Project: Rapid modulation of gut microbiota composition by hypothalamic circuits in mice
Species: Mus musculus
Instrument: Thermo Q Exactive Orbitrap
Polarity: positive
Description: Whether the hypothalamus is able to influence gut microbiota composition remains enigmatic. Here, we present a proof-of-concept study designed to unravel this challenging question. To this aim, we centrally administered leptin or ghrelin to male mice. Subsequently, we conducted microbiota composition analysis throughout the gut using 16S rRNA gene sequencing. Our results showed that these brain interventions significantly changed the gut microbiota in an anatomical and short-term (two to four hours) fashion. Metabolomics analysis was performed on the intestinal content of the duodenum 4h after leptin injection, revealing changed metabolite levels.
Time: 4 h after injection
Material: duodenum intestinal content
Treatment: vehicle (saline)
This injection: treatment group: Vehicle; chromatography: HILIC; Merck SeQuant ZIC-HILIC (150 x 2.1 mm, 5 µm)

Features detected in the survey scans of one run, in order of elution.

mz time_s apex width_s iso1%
458.348 341 1.4e5 13 -
139.112 341 1.4e5 13 -
84.044 341 8.7e4 32 -
196.133 341 8.5e4 13 -
202.180 341 8.5e4 10 -
663.333 341 4.4e4 29 -
219.097 341 4.1e4 13 -
179.118 341 4.0e4 19 -
480.313 341 3.8e4 16 -
131.533 341 3.5e4 91 -
277.158 344 2.9e5 13 -
86.096 344 1.6e5 19 -
271.092 344 1.2e5 13 -
252.159 344 9.8e4 10 -
139.123 344 5.3e4 13 -
416.337 344 4.8e4 13 -
134.096 344 3.7e4 13 -
410.104 347 1.1e5 16 -
489.212 347 9.6e4 13 -
534.345 347 8.9e4 19 -
228.159 347 8.4e4 19 -
145.097 347 6.5e4 13 -
188.164 347 5.3e4 22 -
181.133 347 4.1e4 29 -
168.138 347 3.8e4 13 -
114.128 350 3.4e5 13 -
384.274 350 3.3e5 26 29
492.186 350 3.1e5 16 27
206.048 350 6.5e4 22 -
534.361 350 4.4e4 45 -
480.277 354 1.2e6 42 28
88.111 354 1.2e6 9 -
288.216 354 1.1e6 19 17
456.332 354 5.2e5 19 25
174.149 354 4.3e5 13 -
156.138 354 3.3e5 13 -
190.050 354 1.8e5 13 -
264.159 354 1.4e5 16 18
533.379 354 9.9e4 35 -
251.069 354 8.1e4 16 -
771.380 354 5.5e4 13 -
160.097 354 3.9e4 13 -
532.999 354 3.6e4 35 -
498.288 357 9.9e5 42 28
124.087 357 7.0e4 13 -
158.154 360 6.4e5 10 -
88.108 360 1.9e5 10 -
593.333 360 1.8e5 13 36
88.116 360 1.2e5 13 -
112.112 360 1.1e5 19 -
125.107 360 8.9e4 13 -
328.320 363 5.7e5 13 22
519.310 363 3.8e5 16 -
142.123 363 1.4e5 23 -
216.102 363 1.2e5 13 -
149.107 363 1.0e5 26 -
310.310 363 4.5e4 16 -
506.278 366 1.6e6 10 -
496.272 366 5.5e5 13 -
408.310 366 3.0e5 13 -
180.102 366 1.6e5 16 -
355.263 366 7.1e4 13 -
314.305 366 5.4e4 26 -
143.118 366 3.8e4 29 -
282.279 370 7.8e5 13 22
645.302 370 5.1e5 13 -
529.294 370 3.9e5 13 -
83.081 370 3.1e5 45 -
330.238 370 1.6e5 13 -
205.082 370 1.3e5 13 -
316.320 370 7.7e4 19 -
547.305 370 7.2e4 13 -
471.354 370 7.0e4 13 -
130.123 370 3.9e4 39 -
373.208 370 3.7e4 20 -
148.043 373 9.3e5 33 -
263.142 373 7.8e5 10 -
286.274 373 6.1e5 20 -
200.164 373 5.7e5 16 -
79.029 373 4.3e5 74 -
67.042 373 2.9e5 29 -
298.274 373 2.7e5 13 -
517.223 373 2.1e5 10 24
144.138 373 2.1e5 13 -
550.351 373 1.9e5 13 -
130.109 373 1.3e5 23 -
286.201 373 1.3e5 19 -
149.149 373 9.7e4 13 -
145.108 373 9.4e4 13 -
413.311 373 7.8e4 10 -
188.128 373 3.8e4 26 -
233.128 373 3.7e4 20 -
146.980 376 1.1e6 26 5
302.214 376 5.5e5 13 16
430.316 376 4.1e5 20 27
761.302 376 3.8e5 10 -
574.313 376 2.0e5 13 31
72.081 376 1.4e5 33 -
70.065 376 9.7e4 13 -
103.955 376 9.7e4 26 -
268.263 376 8.6e4 13 -
593.333 376 8.5e4 16 -
342.238 376 7.7e4 26 -
476.303 376 7.2e4 23 -
131.083 376 6.9e4 16 -
194.117 376 5.5e4 16 -
83.071 376 4.8e4 16 -
158.096 376 4.0e4 20 -
174.113 376 3.4e4 36 -
136.076 376 3.3e4 52 -
358.258 379 6.7e5 16 18
454.316 379 2.9e5 13 24
272.258 379 2.3e5 13 -
81.047 379 1.4e5 42 -
416.300 379 6.8e4 16 -
95.063 379 4.9e4 23 -
427.327 379 4.4e4 16 -
442.316 379 4.0e4 23 -
213.123 379 3.5e4 20 -
164.074 383 1.3e6 13 14
146.096 383 1.2e6 13 -
428.300 383 8.7e5 13 -
274.201 383 6.2e5 16 15
74.060 383 3.6e5 16 -
230.175 383 2.8e5 13 -
201.123 383 2.7e5 13 -
118.065 383 2.6e5 13 -
356.242 383 1.0e5 13 -
144.081 383 9.2e4 13 -
483.276 383 3.9e4 16 -
81.065 383 3.7e4 40 -
165.102 383 3.7e4 20 -
89.507 383 3.4e4 43 -
218.113 386 1.0e6 13 -
300.199 386 8.4e5 13 -
774.542 386 6.6e5 13 50
79.029 386 4.2e5 27 -
398.289 386 2.9e5 13 -
201.087 386 2.8e5 13 -
83.039 386 2.6e5 16 -
392.254 386 1.9e5 13 -
160.133 386 1.5e5 23 -
258.206 386 1.3e5 13 -
131.162 386 1.3e5 23 -
81.047 386 1.1e5 46 -
364.222 386 8.9e4 16 -
172.133 386 5.6e4 16 -
135.092 386 5.4e4 20 -
156.102 386 4.7e4 17 -
153.041 386 3.9e4 33 -
102.091 389 1.2e6 33 -
780.588 389 3.3e5 20 34
412.269 389 1.7e5 10 -
288.289 389 1.4e5 17 -
142.086 389 1.1e5 17 -
61.029 389 8.6e4 30 -
330.227 389 6.9e4 13 -
631.286 389 5.7e4 20 -
83.052 389 5.6e4 62 -
752.558 393 1.6e6 17 50
440.337 393 1.2e6 14 27
74.096 393 1.0e6 36 -
444.368 393 8.7e5 10 29
442.352 393 8.3e5 17 24
790.537 393 5.7e5 14 46
443.322 393 4.8e5 14 23
274.183 393 3.6e5 14 -
302.207 393 1.0e5 14 -
489.308 393 8.9e4 20 -
806.602 393 7.7e4 17 38
84.060 393 5.8e4 69 -
126.021 393 4.9e4 75 -
764.522 396 1.4e6 13 47
416.337 396 6.3e5 13 27
414.321 396 1.7e5 17 -
782.567 396 1.2e5 20 44
203.139 399 2.6e5 13 -
754.536 399 1.9e5 13 -
782.604 399 1.6e5 13 -
386.290 399 1.3e5 17 -
316.223 399 1.3e5 20 -
412.305 399 8.3e4 13 -
700.527 403 5.7e5 13 -
728.558 403 2.4e5 13 -
384.274 403 2.2e5 17 -
796.583 403 2.0e5 17 47
455.322 403 1.8e5 17 -
100.112 403 1.4e5 17 -
876.559 403 5.8e4 23 -
142.123 406 5.8e5 10 -
730.536 406 2.3e5 10 -
702.540 406 1.2e5 13 30
388.305 406 8.7e4 23 30
83.043 406 4.9e4 30 -
83.040 409 4.4e5 72 -
758.568 409 1.8e5 17 -
730.571 409 1.2e5 17 -
227.175 409 9.6e4 20 -
772.584 413 5.6e5 13 41
533.292 413 3.6e5 23 -
443.323 413 2.4e5 13 -
880.589 413 1.9e5 13 60
475.291 413 1.7e5 10 -
537.326 413 1.6e5 26 -
533.271 413 1.5e5 19 -
534.286 413 1.2e5 23 -
204.142 413 5.7e4 33 -
154.086 416 4.1e5 13 -
852.559 416 2.2e5 13 -
519.298 416 1.9e5 19 -
533.392 416 1.4e5 19 -
174.124 416 1.3e5 19 -
83.071 416 9.0e4 36 -
83.047 416 7.7e4 88 -
462.267 419 9.4e5 26 34
128.107 419 7.7e5 26 9
379.295 419 2.2e5 13 -
533.653 419 9.5e4 23 -
83.052 419 8.5e4 66 -
532.988 419 6.8e4 23 -
129.073 419 4.5e4 43 -
538.280 419 3.9e4 56 -
84.057 422 1.3e6 82 -
536.324 422 9.1e5 23 -
133.330 422 2.4e5 26 -
70.065 422 1.4e5 19 -
92.002 422 1.2e5 32 -
226.658 422 8.3e4 23 -
133.580 422 7.4e4 19 -
302.196 422 6.4e4 19 -
531.310 426 1.4e6 13 28
203.139 426 3.2e5 23 -
550.351 426 2.3e5 19 -
514.283 426 1.9e5 16 -
441.307 429 1.5e6 16 26
264.126 429 8.7e5 10 -
130.159 429 7.2e5 13 -
247.165 429 4.3e5 10 -
288.191 429 1.8e5 10 -
473.279 429 6.2e4 16 -
60.045 432 1.3e6 72 3
88.076 432 1.1e6 10 -
88.112 432 9.9e5 59 -
118.123 432 9.0e5 13 -
549.320 432 8.6e5 13 -
116.071 432 8.3e5 59 -
156.138 432 5.7e5 16 -
88.039 432 5.1e5 59 -
230.138 432 4.7e5 16 -
124.059 432 3.0e5 62 -
174.149 432 2.8e5 13 -
374.253 432 2.7e5 13 -
310.147 432 2.2e5 10 -
152.107 432 1.6e5 29 -
182.154 432 1.5e5 23 -
62.037 432 1.2e5 26 -
185.165 432 1.1e5 32 -
206.084 432 9.3e4 23 -
343.242 432 8.9e4 13 -
135.092 432 8.7e4 13 -
346.233 432 8.7e4 13 -
158.096 432 8.5e4 36 -
143.126 432 7.2e4 29 -
304.299 432 7.1e4 29 -
142.086 432 6.8e4 42 -
186.149 432 5.8e4 16 -
173.092 432 5.6e4 29 -
154.061 432 4.2e4 29 -
95.056 432 4.2e4 52 -
235.111 435 1.0e6 13 -
304.211 435 8.0e5 16 18
346.331 435 5.7e5 13 -
120.081 435 5.2e5 13 -
376.225 435 4.1e5 23 21
429.307 435 2.6e5 19 -
170.081 435 2.5e5 13 -
187.108 435 2.1e5 13 -
224.095 435 2.0e5 10 27
364.223 435 1.7e5 10 -
130.050 435 1.7e5 105 -
131.162 435 1.6e5 55 -
213.159 435 1.3e5 19 -
81.047 435 1.2e5 36 -
330.191 435 9.8e4 19 -
170.117 435 9.5e4 32 -
342.190 435 9.3e4 13 -
515.285 435 8.1e4 29 -
124.087 435 6.4e4 16 -
121.065 435 3.4e4 16 -
132.077 435 3.2e4 23 -
497.133 439 9.1e5 16 19
350.101 439 7.3e5 16 -
812.543 439 4.5e5 16 51
656.361 439 4.3e5 10 -
514.160 439 3.6e5 16 25
318.209 439 3.2e5 10 -
410.210 439 2.3e5 16 -
439.291 439 1.9e5 36 -
83.054 439 1.5e5 19 -
526.359 439 1.4e5 16 -
461.278 439 1.2e5 16 -
84.044 439 9.8e4 101 -
83.052 439 9.2e4 46 -
541.378 439 8.4e4 19 -
212.149 439 7.3e4 52 -
123.085 439 5.9e4 52 -
108.064 442 1.7e6 13 -
107.072 442 1.7e6 13 -
514.359 442 9.2e5 26 30
413.275 442 5.6e5 13 -
83.081 442 5.1e5 32 -
219.136 442 4.8e5 10 -
159.065 442 4.7e5 10 -
152.070 442 4.0e5 16 -
528.375 442 2.9e5 13 -
162.058 442 2.3e5 46 -
145.133 442 1.4e5 59 -
194.117 442 1.3e5 29 -
100.112 442 1.0e5 26 -
344.227 442 1.0e5 59 -
369.351 442 8.0e4 105 -
93.045 442 6.8e4 65 -
228.196 442 6.6e4 55 -
288.180 442 6.6e4 13 -
256.175 442 6.2e4 29 -
89.506 442 6.0e4 23 -
68.050 442 5.9e4 75 -
109.522 442 5.9e4 52 -
170.092 442 5.8e4 19 -
520.508 442 5.3e4 65 -
153.066 442 5.2e4 49 -
86.096 445 1.6e6 10 4
83.058 445 1.3e6 46 -
60.045 445 1.1e6 26 -
415.291 445 1.1e6 29 20
475.291 445 8.4e5 13 27
316.284 445 6.0e5 13 -
215.139 445 4.9e5 13 -
83.041 445 4.1e5 19 -
112.050 445 3.5e5 13 -
210.112 445 3.2e5 13 -
499.251 445 3.1e5 13 -
387.260 445 2.7e5 16 -
158.154 445 2.6e5 13 -
101.071 445 1.8e5 98 -
484.309 445 1.6e5 16 -
113.034 445 1.1e5 46 -
786.526 445 1.1e5 13 -
182.081 445 9.2e4 78 -
129.066 445 8.1e4 68 -
432.280 445 8.1e4 62 -
449.274 445 7.3e4 23 -
310.310 445 6.8e4 59 -
139.086 445 5.6e4 52 -
122.060 445 5.1e4 19 -
548.344 448 1.7e6 10 -
788.543 448 1.6e6 20 47
222.097 448 1.2e6 10 -
514.302 448 8.2e5 13 -
204.086 448 7.6e5 10 -
144.102 448 5.6e5 13 -
73.076 448 4.8e5 13 -
505.192 448 4.8e5 13 -
572.143 448 3.7e5 10 -
196.097 448 3.3e5 13 -
380.217 448 2.8e5 13 -
385.280 448 2.7e5 19 -
218.104 448 2.7e5 13 -
131.090 448 2.5e5 52 -
124.076 448 1.6e5 13 -
133.105 448 1.5e5 23 -
61.029 448 1.5e5 46 -
126.055 448 9.0e4 26 -
76.076 448 7.9e4 33 -
300.201 448 6.9e4 59 -
112.112 448 6.7e4 20 -
172.133 448 6.4e4 29 -
294.227 448 6.1e4 49 -
267.171 448 5.5e4 33 -
83.075 448 5.1e4 65 -
117.066 448 4.4e4 55 -
183.989 448 3.7e4 29 -
221.095 452 9.0e5 10 -
362.209 452 7.3e5 16 17
83.040 452 4.9e5 52 -
540.375 452 3.4e5 10 -
86.060 452 2.8e5 59 -
202.144 452 2.6e5 16 -
500.343 452 1.4e5 16 -
81.048 452 1.1e5 29 -
105.953 452 6.5e4 52 -
226.107 452 5.9e4 16 -
342.238 455 1.5e6 16 19
494.360 455 1.5e6 10 28
118.086 455 8.0e5 62 -
122.096 455 4.8e5 46 -
385.342 455 2.6e5 13 -
232.167 455 2.2e5 16 -
279.079 455 2.1e5 10 -
148.097 455 1.9e5 33 -
